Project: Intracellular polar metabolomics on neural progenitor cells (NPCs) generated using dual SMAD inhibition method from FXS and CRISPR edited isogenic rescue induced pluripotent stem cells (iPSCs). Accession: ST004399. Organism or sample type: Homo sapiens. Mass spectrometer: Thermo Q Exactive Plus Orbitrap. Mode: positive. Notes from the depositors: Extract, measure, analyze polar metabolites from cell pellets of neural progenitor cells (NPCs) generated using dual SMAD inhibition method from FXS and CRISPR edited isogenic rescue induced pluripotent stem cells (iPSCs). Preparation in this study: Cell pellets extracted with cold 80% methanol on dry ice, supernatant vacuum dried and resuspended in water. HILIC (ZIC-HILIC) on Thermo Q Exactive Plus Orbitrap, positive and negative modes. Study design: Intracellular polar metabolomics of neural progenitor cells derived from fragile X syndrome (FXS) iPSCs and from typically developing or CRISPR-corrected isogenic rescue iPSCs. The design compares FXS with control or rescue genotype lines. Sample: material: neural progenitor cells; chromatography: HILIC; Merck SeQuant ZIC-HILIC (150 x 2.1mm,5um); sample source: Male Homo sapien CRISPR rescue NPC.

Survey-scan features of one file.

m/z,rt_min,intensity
271.111,0.14,7.7e4
207.124,0.14,5.4e4
136.065,0.19,3.4e5
225.131,0.22,5.9e4
219.076,0.22,5.4e4
254.102,0.24,8.3e4
230.092,0.24,6.5e4
96.064,0.24,5.7e4
137.071,0.26,2.8e5
136.056,0.26,1.4e5
268.148,0.26,9.9e4
148.116,0.26,7.9e4
267.963,0.26,6.0e4
150.091,0.29,7.2e4
224.139,0.29,6.9e4
151.123,0.29,5.5e4
222.112,0.31,8.1e4
97.992,0.31,6.3e4
188.111,0.31,5.9e4
85.040,0.31,5.4e4
257.960,0.33,8.4e4
247.051,0.33,7.3e4
142.106,0.33,5.2e4
82.066,0.36,5.7e4
118.082,0.38,1.2e5
118.083,0.38,9.2e4
175.098,0.38,6.2e4
129.055,0.38,5.9e4
192.102,0.41,6.8e4
205.064,0.41,6.1e4
193.002,0.43,8.6e4
268.062,0.45,1.0e5
192.009,0.45,6.7e4
141.121,0.48,9.2e4
180.088,0.48,8.6e4
260.112,0.48,7.0e4
219.113,0.48,6.9e4
150.112,0.48,6.7e4
279.133,0.48,5.4e4
247.107,0.48,5.3e4
